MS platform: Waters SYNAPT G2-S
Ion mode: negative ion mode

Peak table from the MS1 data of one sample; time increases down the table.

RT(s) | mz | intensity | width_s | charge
361 | 497.071 | 6.8e2 | 14 | -
361 | 267.160 | 6.5e2 | 19 | -
361 | 297.133 | 6.3e2 | 7 | -
361 | 325.042 | 5.7e2 | 7 | -
361 | 309.133 | 3.3e2 | 18 | -
362 | 495.220 | 4.5e3 | 6 | 1
362 | 415.194 | 3.7e3 | 3 | -
362 | 229.017 | 3.6e3 | 11 | 1
362 | 346.131 | 3.6e3 | 7 | 1
362 | 198.113 | 2.5e3 | 8 | -
362 | 263.005 | 2.5e3 | 12 | 1
362 | 409.184 | 2.4e3 | 5 | -
362 | 200.129 | 1.5e3 | 5 | -
362 | 785.167 | 1.5e3 | 4 | -
362 | 135.045 | 1.4e3 | 7 | -
362 | 269.139 | 1.1e3 | 12 | -
362 | 342.138 | 9.6e2 | 8 | 1
362 | 230.140 | 8.7e2 | 5 | -
362 | 119.050 | 8.1e2 | 6 | -
362 | 147.045 | 5.9e2 | 11 | -
362 | 262.111 | 5.1e2 | 8 | -
363 | 440.991 | 3.5e3 | 7 | -
363 | 343.025 | 2.4e3 | 7 | -
363 | 121.029 | 1.8e3 | 7 | -
363 | 364.995 | 1.7e3 | 6 | -
363 | 431.226 | 1.7e3 | 5 | -
363 | 389.030 | 1.3e3 | 7 | -
363 | 245.048 | 1.2e3 | 12 | -
363 | 404.996 | 8.3e2 | 5 | -
363 | 643.089 | 7.7e2 | 4 | -
363 | 321.665 | 6.6e2 | 6 | -
363 | 304.121 | 5.2e2 | 6 | -
363 | 321.627 | 3.2e2 | 6 | -
364 | 475.085 | 3.6e3 | 9 | -
364 | 385.184 | 1.6e3 | 5 | -
364 | 375.201 | 1.4e3 | 5 | -
364 | 457.204 | 1.2e3 | 9 | -
364 | 270.170 | 7.5e2 | 8 | -
364 | 733.246 | 7.0e2 | 5 | -
365 | 387.164 | 4.0e3 | 5 | -
365 | 507.148 | 2.0e3 | 5 | -
365 | 522.198 | 1.7e3 | 6 | -
365 | 317.196 | 7.6e2 | 7 | -
367 | 213.112 | 2.8e3 | 3 | -
367 | 459.146 | 7.3e2 | 6 | -
367 | 479.558 | 4.9e2 | 6 | -
367 | 438.926 | 4.6e2 | 6 | -
367 | 486.121 | 3.6e2 | 8 | -
368 | 459.185 | 7.4e2 | 8 | -
368 | 438.851 | 6.5e2 | 4 | -
368 | 459.341 | 6.4e2 | 4 | -
368 | 459.122 | 6.2e2 | 6 | -
368 | 438.896 | 5.8e2 | 6 | -
368 | 459.473 | 5.0e2 | 7 | -
370 | 239.092 | 1.7e3 | 4 | -
370 | 475.088 | 1.4e3 | 6 | -
370 | 458.197 | 5.7e2 | 6 | -
370 | 439.138 | 5.4e2 | 6 | -
370 | 690.138 | 4.9e2 | 6 | -
371 | 387.201 | 3.6e3 | 4 | -
371 | 391.195 | 6.3e2 | 4 | -
372 | 359.169 | 2.0e3 | 5 | -
372 | 348.148 | 6.1e2 | 10 | -
373 | 381.157 | 4.8e3 | 5 | 1
373 | 431.226 | 4.0e3 | 4 | -
373 | 273.170 | 1.9e3 | 7 | -
373 | 698.302 | 1.4e3 | 8 | 2
373 | 675.299 | 9.8e2 | 7 | -
374 | 201.113 | 2.9e3 | 4 | -
374 | 387.165 | 2.6e3 | 6 | -
374 | 495.221 | 2.0e3 | 7 | 1
374 | 393.062 | 9.8e2 | 17 | -
374 | 690.305 | 6.8e2 | 7 | -
374 | 230.021 | 4.9e2 | 10 | -
375 | 419.227 | 1.9e3 | 6 | -
375 | 347.170 | 1.6e3 | 5 | -
375 | 352.120 | 6.8e2 | 5 | -
375 | 441.211 | 3.5e2 | 10 | -
376 | 475.121 | 2.5e3 | 4 | -
376 | 392.134 | 2.4e3 | 5 | 1
376 | 411.200 | 2.2e3 | 5 | 1
376 | 255.160 | 1.8e3 | 5 | -
376 | 378.156 | 6.7e2 | 11 | -
376 | 297.113 | 4.8e2 | 8 | -
376 | 617.277 | 4.8e2 | 5 | -
376 | 269.174 | 4.5e2 | 11 | -
377 | 292.121 | 1.7e3 | 4 | -
377 | 445.241 | 1.5e3 | 7 | -
377 | 413.179 | 1.2e3 | 29 | -
377 | 284.149 | 7.2e2 | 6 | -
377 | 461.238 | 6.8e2 | 9 | -
377 | 164.072 | 3.1e2 | 19 | -
378 | 113.024 | 3.3e3 | 8 | -
378 | 371.130 | 3.0e3 | 5 | -
378 | 475.084 | 2.1e3 | 7 | -
378 | 399.164 | 1.9e3 | 5 | -
378 | 427.158 | 9.8e2 | 4 | -
378 | 577.245 | 9.5e2 | 6 | -
378 | 149.061 | 9.4e2 | 13 | -
378 | 307.030 | 7.8e2 | 7 | -
379 | 473.070 | 4.3e3 | 3 | -
379 | 337.130 | 3.8e3 | 6 | -
379 | 411.164 | 2.2e3 | 5 | 1
379 | 348.147 | 2.2e3 | 5 | -
379 | 385.185 | 1.9e3 | 8 | 1
379 | 271.155 | 1.6e3 | 10 | -
379 | 371.205 | 1.5e3 | 3 | -
379 | 417.209 | 8.3e2 | 7 | -
379 | 409.184 | 7.9e2 | 5 | -
379 | 361.184 | 7.6e2 | 6 | -
379 | 290.999 | 6.9e2 | 8 | -
379 | 497.070 | 6.4e2 | 23 | -
379 | 327.143 | 5.4e2 | 16 | -
379 | 526.033 | 4.5e2 | 43 | -
379 | 243.033 | 4.0e2 | 7 | -
381 | 200.129 | 5.5e3 | 3 | -
381 | 212.129 | 3.9e3 | 5 | -
381 | 375.200 | 2.9e3 | 5 | -
381 | 196.097 | 1.5e3 | 4 | -
381 | 387.101 | 1.1e3 | 5 | -
381 | 214.145 | 1.1e3 | 5 | -
381 | 363.215 | 5.9e2 | 5 | -
381 | 247.097 | 3.6e2 | 8 | -
381 | 511.252 | 3.2e2 | 17 | -
382 | 175.025 | 4.0e3 | 9 | -
382 | 334.165 | 2.3e3 | 3 | -
382 | 455.190 | 2.3e3 | 5 | -
382 | 297.170 | 1.6e3 | 6 | -
382 | 407.169 | 1.4e3 | 3 | -
382 | 489.101 | 1.0e3 | 4 | -
382 | 240.124 | 8.8e2 | 9 | -
382 | 271.051 | 7.2e2 | 15 | -
382 | 379.142 | 3.9e2 | 5 | -
382 | 602.188 | 3.0e2 | 22 | -
383 | 512.266 | 5.3e3 | 4 | 1
383 | 304.121 | 4.2e3 | 6 | -
383 | 215.129 | 2.3e3 | 4 | -
383 | 359.169 | 1.7e3 | 3 | -
383 | 399.200 | 1.6e3 | 4 | -
383 | 193.035 | 1.5e3 | 5 | -
383 | 162.023 | 1.1e3 | 8 | -
383 | 433.206 | 7.2e2 | 17 | -
383 | 299.185 | 6.6e2 | 19 | -
383 | 421.161 | 6.4e2 | 16 | -
383 | 418.223 | 5.7e2 | 12 | -
383 | 274.111 | 4.8e2 | 6 | -
383 | 481.208 | 4.4e2 | 8 | -
384 | 719.306 | 4.3e3 | 5 | -
384 | 364.179 | 3.6e3 | 5 | -
384 | 457.205 | 2.2e3 | 9 | 1
384 | 358.131 | 1.0e3 | 7 | -
384 | 235.133 | 7.6e2 | 5 | -
384 | 281.175 | 6.5e2 | 5 | -
384 | 393.026 | 6.2e2 | 6 | -
384 | 390.188 | 4.5e2 | 11 | -
384 | 191.020 | 3.0e2 | 10 | -
385 | 483.181 | 4.8e3 | 4 | -
385 | 389.179 | 1.9e3 | 10 | -
385 | 535.143 | 1.8e3 | 4 | -
385 | 249.116 | 1.8e3 | 7 | -
385 | 437.179 | 1.2e3 | 6 | -
385 | 263.129 | 9.0e2 | 8 | -
385 | 389.216 | 7.8e2 | 11 | -
385 | 711.308 | 7.5e2 | 10 | -
385 | 229.144 | 6.3e2 | 17 | -
385 | 370.983 | 4.9e2 | 8 | -
385 | 257.080 | 4.6e2 | 15 | -
385 | 426.161 | 4.4e2 | 17 | -
385 | 527.248 | 4.4e2 | 6 | -
385 | 461.234 | 3.8e2 | 8 | -
386 | 161.100 | 4.5e3 | 4 | -
386 | 461.105 | 4.3e3 | 5 | -
386 | 475.084 | 1.8e3 | 6 | -
386 | 431.226 | 1.5e3 | 5 | -
386 | 388.179 | 1.4e3 | 5 | -
386 | 281.138 | 1.4e3 | 9 | -
386 | 367.175 | 1.2e3 | 7 | -
386 | 279.122 | 6.8e2 | 6 | -
386 | 310.166 | 6.0e2 | 7 | -
386 | 213.023 | 5.7e2 | 9 | -
386 | 349.163 | 5.6e2 | 8 | -
386 | 225.111 | 5.5e2 | 9 | -
386 | 326.104 | 3.4e2 | 5 | -
386 | 378.009 | 3.4e2 | 7 | -
387 | 267.029 | 4.0e3 | 3 | -
387 | 329.159 | 3.8e3 | 5 | -
387 | 515.153 | 2.6e3 | 6 | -
387 | 473.071 | 1.9e3 | 7 | -
387 | 258.171 | 1.0e3 | 11 | -
387 | 297.040 | 9.0e2 | 3 | -
387 | 362.162 | 8.9e2 | 24 | -
387 | 421.149 | 7.8e2 | 5 | -
387 | 473.272 | 6.7e2 | 4 | -
387 | 284.151 | 4.2e2 | 8 | -
387 | 261.115 | 4.2e2 | 12 | -
387 | 451.158 | 3.6e2 | 4 | -
387 | 257.140 | 3.4e2 | 8 | -
387 | 509.239 | 3.3e2 | 11 | -
388 | 427.195 | 4.1e3 | 6 | 1
388 | 212.129 | 3.8e3 | 4 | -
388 | 345.148 | 1.6e3 | 6 | -
388 | 267.124 | 1.2e3 | 5 | -
388 | 244.100 | 6.7e2 | 8 | -
388 | 313.164 | 6.5e2 | 16 | -
388 | 447.124 | 5.6e2 | 7 | -
388 | 487.254 | 3.3e2 | 14 | -
388 | 497.074 | 3.2e2 | 17 | -
389 | 356.152 | 3.5e3 | 4 | 1
389 | 529.131 | 1.8e3 | 4 | -
389 | 369.121 | 1.1e3 | 5 | -
389 | 309.134 | 1.1e3 | 5 | -
389 | 386.162 | 1.0e3 | 4 | -
389 | 237.111 | 4.8e2 | 10 | -
389 | 292.155 | 4.2e2 | 6 | -
389 | 412.202 | 3.9e2 | 29 | -
389 | 279.159 | 3.7e2 | 26 | -
390 | 719.306 | 4.7e3 | 4 | -
390 | 215.128 | 3.0e3 | 4 | -
390 | 696.304 | 2.8e3 | 5 | 2
390 | 222.113 | 2.4e3 | 4 | -
390 | 288.090 | 1.1e3 | 5 | -
390 | 268.155 | 7.3e2 | 6 | -
390 | 465.212 | 6.2e2 | 17 | -
390 | 359.163 | 6.0e2 | 8 | -
390 | 391.194 | 5.7e2 | 13 | -
390 | 307.165 | 5.0e2 | 7 | -
390 | 476.088 | 3.4e2 | 9 | -
391 | 385.184 | 1.9e3 | 6 | -
391 | 283.117 | 1.3e3 | 15 | -
391 | 295.154 | 1.1e3 | 9 | -
391 | 379.141 | 9.8e2 | 3 | -
391 | 638.283 | 9.3e2 | 8 | -
391 | 265.109 | 8.3e2 | 11 | -
391 | 343.214 | 8.1e2 | 4 | -
391 | 315.181 | 5.0e2 | 13 | -
391 | 282.171 | 4.4e2 | 10 | -
391 | 392.990 | 4.0e2 | 8 | -
393 | 256.155 | 4.2e3 | 3 | 1
393 | 615.333 | 3.7e3 | 3 | -
393 | 419.226 | 3.2e3 | 4 | 1
393 | 270.170 | 3.2e3 | 3 | -
393 | 367.047 | 1.5e3 | 11 | -
393 | 437.178 | 1.0e3 | 6 | -
393 | 349.199 | 7.8e2 | 5 | -
393 | 248.129 | 7.6e2 | 9 | -
393 | 362.068 | 7.5e2 | 8 | -
393 | 313.070 | 7.2e2 | 5 | -
393 | 449.108 | 7.0e2 | 8 | -
393 | 602.222 | 4.4e2 | 19 | -
393 | 397.184 | 4.1e2 | 24 | -
393 | 277.144 | 3.9e2 | 15 | -
393 | 351.106 | 3.7e2 | 11 | -
393 | 255.064 | 3.3e2 | 10 | -
394 | 346.167 | 2.8e3 | 4 | -
394 | 553.098 | 2.0e3 | 26 | -
394 | 375.014 | 1.6e3 | 9 | -
394 | 1001.486 | 1.2e3 | 4 | -
394 | 327.107 | 8.5e2 | 17 | -
394 | 499.173 | 7.5e2 | 11 | -
394 | 181.123 | 4.6e2 | 17 | -
394 | 472.978 | 3.8e2 | 6 | -
395 | 215.128 | 4.2e3 | 4 | -
395 | 403.194 | 8.1e2 | 15 | -
395 | 356.039 | 7.5e2 | 7 | -
395 | 458.238 | 7.2e2 | 7 | -
395 | 421.186 | 6.2e2 | 8 | -
395 | 388.176 | 5.3e2 | 6 | -
395 | 152.012 | 3.1e2 | 6 | -
396 | 413.215 | 4.9e3 | 6 | -
396 | 225.150 | 2.5e3 | 4 | -
396 | 403.230 | 2.2e3 | 5 | 1
396 | 288.126 | 1.9e3 | 10 | -
396 | 162.023 | 1.7e3 | 6 | -
396 | 455.188 | 1.4e3 | 5 | -
396 | 318.162 | 1.3e3 | 6 | -
396 | 241.017 | 5.4e2 | 13 | -
396 | 311.150 | 4.8e2 | 22 | -
396 | 341.157 | 4.5e2 | 8 | -
396 | 310.166 | 3.5e2 | 6 | -
397 | 199.134 | 3.4e3 | 7 | -
397 | 425.178 | 2.2e3 | 7 | -
397 | 193.035 | 1.5e3 | 8 | -
397 | 397.057 | 1.4e3 | 7 | -
397 | 266.139 | 1.2e3 | 10 | -
397 | 349.184 | 1.2e3 | 7 | -
397 | 460.251 | 7.8e2 | 10 | -
397 | 249.111 | 7.0e2 | 9 | -
397 | 423.164 | 6.6e2 | 13 | -
397 | 443.189 | 6.1e2 | 8 | -
397 | 350.163 | 6.1e2 | 6 | -
397 | 469.203 | 4.8e2 | 12 | -
397 | 521.159 | 4.0e2 | 11 | -
397 | 376.177 | 3.8e2 | 11 | -
397 | 237.149 | 3.3e2 | 18 | -
398 | 513.136 | 3.3e3 | 6 | 1
398 | 269.139 | 2.2e3 | 5 | -
398 | 225.113 | 1.7e3 | 5 | -
398 | 299.095 | 1.7e3 | 11 | -
398 | 415.094 | 1.3e3 | 7 | 1
398 | 451.194 | 1.2e3 | 4 | -
398 | 251.128 | 1.2e3 | 9 | -
398 | 423.202 | 1.1e3 | 6 | -
398 | 385.084 | 1.1e3 | 6 | -
398 | 459.220 | 8.7e2 | 6 | -
398 | 314.106 | 7.5e2 | 6 | -
398 | 298.053 | 6.8e2 | 7 | -
398 | 283.191 | 5.1e2 | 13 | -
398 | 306.137 | 4.0e2 | 8 | -
399 | 270.170 | 4.8e3 | 4 | 1
399 | 351.146 | 4.1e3 | 4 | -
399 | 345.226 | 2.8e3 | 3 | -
399 | 404.171 | 1.9e3 | 8 | -
399 | 451.156 | 9.5e2 | 9 | -
399 | 357.149 | 8.6e2 | 6 | -
399 | 387.165 | 7.5e2 | 4 | -
399 | 367.209 | 6.5e2 | 32 | -
399 | 554.100 | 6.0e2 | 25 | -
399 | 313.060 | 3.8e2 | 16 | -
399 | 383.040 | 3.6e2 | 14 | -
399 | 447.220 | 3.1e2 | 9 | -
399 | 341.194 | 3.1e2 | 20 | -
400 | 271.154 | 1.9e3 | 4 | -
400 | 367.138 | 1.5e3 | 8 | 1
400 | 402.167 | 1.5e3 | 5 | -
400 | 365.160 | 1.4e3 | 5 | -
400 | 377.153 | 1.1e3 | 3 | -
400 | 279.124 | 9.6e2 | 21 | -
400 | 483.218 | 9.4e2 | 6 | -
400 | 264.126 | 7.2e2 | 10 | -
400 | 273.170 | 6.3e2 | 5 | -
400 | 425.215 | 5.6e2 | 5 | -
400 | 268.158 | 5.2e2 | 7 | -
400 | 373.257 | 5.1e2 | 6 | -
400 | 307.118 | 5.0e2 | 11 | -
400 | 155.108 | 4.1e2 | 4 | -
400 | 535.049 | 4.1e2 | 15 | -
400 | 427.158 | 3.1e2 | 13 | -
401 | 379.141 | 2.8e3 | 5 | -
401 | 263.128 | 1.1e3 | 3 | -
401 | 209.118 | 1.0e3 | 6 | -
401 | 467.225 | 6.3e2 | 9 | -
401 | 339.180 | 5.0e2 | 19 | -
401 | 369.226 | 3.8e2 | 21 | -
401 | 351.215 | 3.6e2 | 13 | -
402 | 385.184 | 5.5e3 | 3 | -
402 | 238.108 | 4.0e3 | 4 | -
402 | 417.210 | 2.7e3 | 4 | 1
402 | 509.236 | 2.2e3 | 5 | -
402 | 319.121 | 1.7e3 | 12 | -
402 | 267.159 | 1.4e3 | 4 | -
402 | 407.168 | 7.8e2 | 5 | -
402 | 431.169 | 7.2e2 | 5 | -
402 | 330.135 | 6.9e2 | 4 | -
402 | 317.068 | 4.7e2 | 10 | -
402 | 251.139 | 3.3e2 | 9 | -
403 | 197.154 | 4.5e3 | 3 | -
403 | 305.160 | 3.9e3 | 5 | -
403 | 429.210 | 3.0e3 | 4 | 1
403 | 265.143 | 3.0e3 | 5 | -
403 | 376.995 | 2.3e3 | 11 | 1
403 | 419.226 | 1.2e3 | 4 | -
403 | 313.117 | 9.3e2 | 4 | -
403 | 456.168 | 9.2e2 | 5 | -
403 | 278.139 | 8.3e2 | 5 | -
403 | 368.151 | 7.2e2 | 7 | -
403 | 497.235 | 5.7e2 | 11 | -
403 | 323.186 | 4.3e2 | 12 | -
403 | 309.170 | 4.0e2 | 6 | -
403 | 515.066 | 3.5e2 | 22 | -
403 | 323.043 | 3.3e2 | 6 | -
403 | 369.153 | 3.2e2 | 11 | -
403 | 284.149 | 3.1e2 | 6 | -
405 | 544.290 | 3.6e3 | 8 | 1
405 | 514.070 | 7.6e2 | 41 | -
405 | 403.191 | 7.3e2 | 8 | -
405 | 276.126 | 5.9e2 | 7 | -
405 | 241.144 | 5.7e2 | 9 | -
406 | 233.094 | 4.1e3 | 10 | 1
406 | 275.004 | 3.1e3 | 12 | 1
406 | 356.151 | 1.4e3 | 7 | 1
406 | 294.169 | 1.1e3 | 7 | -
406 | 539.244 | 1.1e3 | 8 | -
406 | 331.175 | 8.5e2 | 7 | -
406 | 366.193 | 8.5e2 | 6 | -
406 | 257.175 | 7.8e2 | 17 | -
406 | 252.123 | 7.6e2 | 9 | -
406 | 333.153 | 5.4e2 | 5 | -
406 | 388.178 | 4.7e2 | 15 | -
406 | 247.097 | 3.6e2 | 9 | -
406 | 320.123 | 3.3e2 | 8 | -
406 | 365.027 | 3.0e2 | 7 | -
407 | 403.231 | 4.0e3 | 5 | 1
407 | 268.154 | 3.2e3 | 5 | -
407 | 345.153 | 2.0e3 | 7 | -
407 | 157.087 | 1.9e3 | 10 | -
407 | 385.147 | 1.7e3 | 5 | -
407 | 332.153 | 1.0e3 | 5 | -
407 | 297.039 | 9.7e2 | 13 | -
407 | 231.033 | 8.7e2 | 17 | -
407 | 391.174 | 8.1e2 | 7 | -
